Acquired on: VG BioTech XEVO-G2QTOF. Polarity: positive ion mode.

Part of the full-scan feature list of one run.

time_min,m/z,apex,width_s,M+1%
5.48,569.222,6.1e2,2,-
5.48,1251.327,1.4e3,2,-
5.48,510.173,1.2e3,1,-
5.48,1133.330,4.5e2,1,-
5.48,1169.333,1.4e3,1,-
5.48,690.211,6.3e2,2,-
5.49,1154.359,7.2e2,3,42
5.49,630.278,4.9e2,2,42
5.49,1171.353,8.0e2,4,-
5.49,1071.400,7.1e2,3,-
5.49,494.299,5.9e2,1,45
5.49,512.198,6.0e2,2,30
5.49,530.198,6.4e2,1,-
5.49,1053.347,4.9e2,1,-
5.50,667.195,9.4e2,2,-
5.50,249.191,7.3e2,1,-
5.50,493.188,6.2e2,2,-
5.50,609.147,5.4e2,1,32
5.50,1054.402,4.7e2,1,-
5.50,1133.320,4.9e2,0,-
5.50,1053.386,1.1e3,1,-
5.50,249.185,8.0e2,2,-
5.50,608.153,1.4e3,3,-
5.50,269.227,5.2e2,3,-
5.51,163.038,5.7e2,4,-
5.51,608.161,8.5e2,1,-
5.51,530.206,5.8e2,2,-
5.51,247.172,4.5e2,1,-
5.52,510.188,1.3e3,1,-
5.52,608.140,9.4e2,2,-
5.52,628.164,6.7e2,2,24
5.52,608.154,8.5e2,2,51
5.52,568.232,6.2e2,1,-
5.52,499.211,5.1e2,1,-
5.52,1170.379,1.0e3,2,-
5.52,565.210,6.1e2,3,-
5.52,667.184,8.3e2,1,-
5.53,634.310,5.5e2,3,-
5.53,1053.396,4.8e2,1,-
5.54,1153.366,6.2e2,3,-
5.54,1250.305,8.4e2,2,-
5.55,526.274,1.2e3,4,-
5.55,269.225,7.3e2,5,-
5.55,1251.332,5.0e2,2,-
5.55,607.149,1.4e3,1,-
5.55,630.274,7.2e2,3,-
5.55,763.134,4.6e2,4,38
5.56,259.203,9.1e2,1,-
5.56,259.207,1.0e3,4,-
5.57,524.261,1.0e3,3,-
5.58,673.212,1.1e3,2,29
5.58,546.196,5.4e2,1,-
5.58,491.175,7.4e2,1,-
5.58,383.329,8.1e2,1,39
5.58,565.216,6.5e2,1,-
5.58,1295.162,6.0e2,3,-
5.59,365.319,4.9e2,1,-
5.59,673.217,1.2e3,2,-
5.59,524.251,6.3e2,1,-
5.59,547.203,4.8e2,1,-
5.59,511.193,1.1e3,3,-
5.59,491.170,9.2e2,1,43
5.59,1295.494,6.6e2,1,-
5.59,383.336,4.7e2,1,-
5.60,529.203,9.3e2,2,-
5.60,491.175,8.8e2,1,-
5.60,565.208,4.7e2,1,-
5.61,465.193,9.5e2,2,35
5.61,1295.840,4.6e2,2,31
5.61,277.214,7.0e2,2,-
5.61,1295.507,6.1e2,1,-
5.61,676.205,5.9e2,1,-
5.61,1294.821,5.3e2,3,-
5.63,625.248,5.9e2,1,-
5.63,656.218,1.0e3,1,-
5.63,491.169,4.5e2,0,-
5.63,528.207,5.9e2,1,-
5.63,621.297,4.8e2,2,-
5.64,656.228,8.0e2,1,-
5.64,620.291,1.0e3,3,-
5.64,181.122,5.7e2,3,-
5.64,589.283,5.5e2,1,-
5.64,648.285,4.6e2,1,51
5.65,112.018,4.7e2,2,-
5.66,512.195,5.5e2,3,-
5.66,1289.161,4.8e2,1,208
5.66,1290.169,1.0e3,3,32
5.66,589.278,1.1e3,1,-
5.66,1290.505,1.0e3,1,23
5.66,648.294,5.3e2,2,-
5.67,1290.487,6.3e2,1,-
5.67,307.263,5.3e2,2,-
5.67,343.285,4.7e2,3,-
5.67,1289.836,1.6e3,3,-
5.67,589.261,6.8e2,3,-
5.67,512.204,6.5e2,3,-
5.68,625.244,7.0e2,2,-
5.68,499.193,5.4e2,1,-
5.68,333.084,4.8e2,2,-
5.68,158.961,6.7e2,9,-
5.69,512.193,7.3e2,2,-
5.69,1289.822,6.3e2,1,-
5.69,465.185,6.5e2,2,-
5.69,621.171,5.6e2,3,-
5.70,620.293,9.5e2,2,35
5.70,539.195,8.0e2,2,-
5.70,463.176,1.6e3,4,-
5.70,525.271,1.2e3,4,-
5.70,705.262,5.8e2,2,-
5.70,499.196,5.2e2,1,-
5.70,703.266,4.5e2,2,-
5.70,311.572,5.6e2,2,-
5.70,704.255,1.2e3,4,-
5.71,588.255,4.6e2,0,-
5.71,544.220,1.3e3,4,-
5.71,565.152,1.1e3,3,-
5.71,639.322,7.5e2,1,-
5.71,647.275,7.4e2,3,-
5.71,526.283,4.6e2,1,-
5.71,455.281,7.7e2,3,-
5.71,465.191,5.8e2,3,45
5.71,493.177,5.6e2,2,-
5.71,625.257,4.6e2,1,-
5.71,312.574,4.6e2,4,-
5.72,619.319,7.4e2,2,-
5.72,493.186,7.3e2,3,-
5.72,539.193,4.6e2,2,-
5.72,111.020,8.2e2,9,-
5.72,565.138,4.7e2,2,-
5.74,383.335,4.9e2,2,-
5.75,691.211,1.1e3,2,-
5.75,547.202,7.4e2,2,-
5.75,661.398,6.1e2,2,-
5.75,676.246,1.2e3,2,49
5.75,692.225,1.1e3,3,-
5.75,661.388,7.0e2,3,27
5.76,643.384,8.1e2,2,35
5.76,379.337,5.1e2,1,-
5.76,909.450,4.6e2,1,-
5.76,672.212,6.2e2,1,-
5.76,621.181,5.2e2,1,-
5.76,639.193,7.0e2,1,-
5.76,503.211,1.4e3,4,40
5.76,395.332,9.8e2,2,-
5.76,485.214,5.8e2,1,-
5.76,643.376,5.7e2,1,-
5.77,548.206,5.0e2,1,-
5.77,377.318,4.7e2,2,-
5.77,672.227,4.6e2,1,-
5.77,547.201,1.0e3,2,-
5.78,431.221,1.0e3,3,-
5.78,621.190,6.2e2,2,-
5.78,747.144,5.3e2,1,-
5.78,530.210,1.2e3,1,-
5.78,579.189,6.8e2,2,-
5.78,639.196,1.3e3,3,38
5.78,459.169,7.4e2,1,35
5.78,541.224,5.1e2,2,-
5.78,747.136,5.0e2,1,-
5.79,513.200,5.1e2,1,-
5.79,609.104,5.3e2,1,-
5.79,642.255,5.2e2,2,-
5.79,513.210,5.7e2,1,-
5.80,1217.337,1.2e3,1,-
5.80,639.185,7.2e2,1,-
5.80,1141.354,4.7e2,1,-
5.80,599.192,5.5e2,1,-
5.80,275.202,4.5e2,1,-
5.80,651.204,1.1e3,1,-
5.80,621.180,6.7e2,2,-
5.81,1218.326,1.4e3,5,-
5.81,591.152,4.8e2,2,-
5.81,531.212,9.2e2,3,-
5.81,1022.415,7.5e2,1,-
5.81,563.196,6.1e2,4,31
5.81,1122.355,5.5e2,3,23
5.81,1218.354,5.7e2,1,-
5.82,459.167,1.1e3,2,-
5.82,675.232,7.8e2,3,-
5.82,493.187,6.8e2,4,-
5.82,465.195,4.6e2,1,-
5.82,690.234,7.2e2,1,-
5.82,630.270,5.1e2,1,-
5.83,651.197,1.2e3,5,42
5.83,1140.395,1.1e3,2,21
5.83,459.160,8.5e2,1,-
5.83,690.212,5.7e2,1,-
5.84,1040.398,1.3e3,4,-
5.84,1219.321,6.7e2,3,-
5.84,498.239,5.7e2,1,-
5.84,1023.385,4.8e2,1,-
5.84,651.208,6.8e2,2,-
5.84,1141.377,5.6e2,1,-
5.84,630.275,9.3e2,3,-
5.84,1217.347,9.2e2,1,-
5.84,618.270,5.5e2,1,-
5.84,201.164,5.0e2,2,-
5.84,652.187,4.6e2,1,-
5.85,531.215,7.6e2,2,-
5.85,612.262,6.2e2,1,-
5.85,591.160,5.8e2,2,-
5.85,1040.411,8.7e2,1,-
5.85,493.190,7.0e2,1,42
5.85,467.228,6.3e2,1,-
5.85,648.285,1.5e3,3,35
5.86,493.184,1.1e3,2,-
5.86,612.270,6.0e2,2,-
5.86,649.390,5.7e2,1,-
5.86,609.109,5.3e2,2,-
5.86,465.189,4.5e2,2,-
5.86,383.330,1.3e3,2,-
5.86,1120.384,1.5e3,1,-
5.87,649.402,6.7e2,1,-
5.87,1218.350,5.3e2,1,-
5.87,1218.306,4.9e2,1,-
5.87,915.457,1.6e3,3,48
5.87,612.167,1.3e3,3,-
5.87,459.167,1.0e3,2,-
5.87,498.243,8.4e2,1,-
5.87,747.141,5.1e2,2,-
5.87,591.150,5.4e2,2,-
5.87,897.452,6.7e2,2,-
5.88,1217.317,1.2e3,2,-
5.88,1140.353,9.2e2,1,-
5.88,1040.425,4.9e2,1,-
5.88,527.194,6.5e2,2,-
5.88,1219.313,4.9e2,2,36
5.88,539.209,1.2e3,3,36
5.88,651.197,1.0e3,1,-
5.88,915.473,8.6e2,0,-
5.88,383.334,7.3e2,1,-
5.88,379.337,4.7e2,2,-
5.89,485.210,1.1e3,2,-
5.89,1039.411,6.2e2,1,-
5.89,909.439,4.9e2,1,-
5.89,531.214,4.6e2,2,29
5.90,459.170,6.7e2,1,-
5.90,612.185,5.3e2,2,-
5.90,397.345,4.6e2,2,-
5.90,643.386,1.1e3,2,-
5.90,673.211,9.1e2,1,-
5.90,525.265,6.0e2,1,33
5.90,660.251,7.1e2,2,44
5.90,651.197,7.1e2,1,-
5.90,485.199,6.4e2,1,-
5.90,525.275,6.3e2,2,45
5.90,493.181,4.9e2,2,-
5.91,164.038,5.0e2,2,-
5.91,1140.379,7.0e2,0,-
5.91,674.223,5.4e2,2,-
5.92,527.192,1.6e3,3,-
5.92,509.180,9.7e2,3,-
5.92,633.293,7.4e2,2,-
5.92,634.300,5.1e2,1,-
5.92,543.281,5.8e2,2,-
5.92,277.217,5.7e2,2,-
5.93,651.196,4.9e2,1,-
5.93,673.219,1.2e3,2,-
5.93,564.200,1.5e3,3,28
5.93,485.201,7.2e2,1,-
5.94,643.391,8.0e2,1,-
5.94,909.451,6.3e2,2,-
5.94,692.242,5.9e2,1,-
5.94,163.040,6.5e2,1,-
5.95,529.220,5.0e2,1,-
5.95,643.384,9.1e2,2,40
5.95,529.197,6.6e2,1,-
5.96,672.206,9.0e2,1,30
5.96,564.197,1.3e3,1,-
5.96,203.180,4.5e2,1,-
5.98,610.182,9.6e2,1,-
5.98,511.184,5.7e2,1,-
6.00,691.226,5.7e2,2,37
6.00,565.204,4.5e2,1,-
6.01,511.196,1.1e3,2,-
6.01,663.253,4.9e2,1,-
6.01,511.181,1.1e3,1,-
6.01,610.163,7.7e2,1,-
6.02,565.146,1.3e3,3,22
6.02,511.188,1.4e3,2,-
6.03,645.385,7.7e2,1,-
6.03,572.247,1.1e3,3,35
6.03,663.404,4.6e2,1,-
6.03,645.394,1.2e3,1,53
6.04,127.039,4.6e2,3,-
6.04,929.472,1.1e3,2,-
6.04,610.160,5.0e2,1,34
6.04,930.472,6.6e2,1,-
6.05,610.172,5.3e2,1,-
6.05,397.348,9.4e2,3,36
6.05,523.216,6.6e2,1,-
6.07,629.256,5.0e2,1,-
6.07,625.201,5.6e2,1,-
6.07,158.961,7.5e2,9,-
6.07,629.266,6.1e2,1,-
6.08,628.272,1.4e3,1,-
6.08,441.301,8.9e2,2,34
6.09,629.248,7.4e2,1,-
6.09,634.309,4.9e2,3,-
6.09,622.186,9.6e2,1,-
6.10,525.231,5.8e2,2,-
6.10,509.195,4.5e2,1,-
6.10,625.201,8.5e2,2,-
6.11,497.234,9.5e2,3,-
6.11,509.182,9.5e2,1,-
6.11,634.300,4.9e2,2,-
6.11,497.242,9.0e2,2,-
6.12,574.247,7.6e2,2,-
6.12,609.171,8.8e2,1,-
6.12,557.227,6.6e2,1,-
6.12,521.196,1.0e3,3,-
6.12,557.218,5.6e2,2,-
6.12,112.019,5.4e2,3,-
6.12,538.206,4.8e2,2,-
6.12,650.302,4.5e2,2,-
6.13,540.212,5.9e2,3,-
6.14,539.212,1.5e3,2,-
6.15,509.176,6.8e2,1,-
6.15,497.226,5.4e2,1,-
6.15,616.291,5.3e2,3,-
6.16,539.202,6.0e2,1,-
6.16,625.253,5.3e2,1,-
6.17,609.156,5.3e2,1,-
6.17,453.262,6.3e2,3,-
6.17,689.263,6.2e2,1,-
6.18,400.356,6.0e2,1,-
6.18,467.252,6.0e2,1,-
6.19,158.959,8.0e2,2,-
6.19,441.301,6.6e2,1,-
6.19,688.263,1.6e3,3,-
6.19,423.291,5.4e2,2,-
6.19,689.275,5.4e2,1,-
6.19,616.298,6.1e2,1,-
6.20,467.241,1.1e3,2,31
6.20,650.308,6.3e2,1,33
6.20,481.185,5.6e2,1,-
6.20,639.176,1.1e3,1,39
6.20,688.237,5.6e2,1,-
6.21,623.201,1.2e3,2,-
6.21,559.215,5.0e2,1,-
6.21,639.168,9.7e2,1,38
6.21,690.235,7.0e2,1,-
6.21,493.178,6.5e2,2,-
6.21,493.187,7.1e2,1,-
6.21,493.197,7.3e2,1,-
6.22,639.186,1.1e3,3,-
6.22,650.301,8.5e2,2,46
6.22,690.223,6.5e2,1,-
6.22,453.263,6.3e2,2,-
6.22,650.291,7.5e2,1,-
6.22,541.207,1.4e3,2,-
6.23,512.203,4.6e2,2,-
6.23,616.293,4.8e2,4,-
6.26,712.188,1.0e3,2,39
6.26,406.605,4.8e2,3,38
6.26,691.254,1.2e3,3,-
6.26,1348.445,9.9e2,2,-
6.26,634.301,6.5e2,2,-
6.28,692.253,4.7e2,3,-
6.28,634.307,8.3e2,4,-
6.29,623.194,4.8e2,3,-
6.30,708.367,1.5e3,2,28
6.30,423.290,9.4e2,2,-
6.30,510.196,7.7e2,1,-
6.32,572.254,1.0e3,3,-
6.32,572.247,9.2e2,4,-
6.33,565.148,1.0e3,4,-
6.34,707.380,8.1e2,1,-
6.34,566.159,4.5e2,0,-
6.34,511.189,7.8e2,3,-
6.35,393.352,5.5e2,1,-
6.35,545.222,8.6e2,2,-
6.35,634.315,4.8e2,2,-
6.36,659.416,4.9e2,2,-
6.38,652.259,7.0e2,2,-
6.38,112.017,5.8e2,4,-
6.39,516.257,5.1e2,2,-
6.39,512.202,6.3e2,2,-
6.39,546.232,5.2e2,1,-
6.39,305.245,4.6e2,1,-
6.40,481.215,5.5e2,1,36
6.41,634.305,5.5e2,2,-
6.42,654.269,1.3e3,1,-
6.42,710.240,1.5e3,3,33
6.43,307.170,7.5e2,2,-
6.43,470.206,4.5e2,1,-
6.43,689.312,1.2e3,3,38
6.43,676.217,6.7e2,2,-
6.43,276.624,5.8e2,3,-
6.43,297.631,5.3e2,1,-
6.44,565.212,1.1e3,3,-
6.44,297.627,4.7e2,2,-
6.44,673.289,9.1e2,1,-
6.44,511.200,6.4e2,1,-
6.44,470.199,4.8e2,1,-
6.45,672.300,8.6e2,1,-
6.45,625.254,1.3e3,3,-
6.45,690.319,4.9e2,1,-
6.45,595.261,1.1e3,1,-
6.45,654.279,1.2e3,1,-
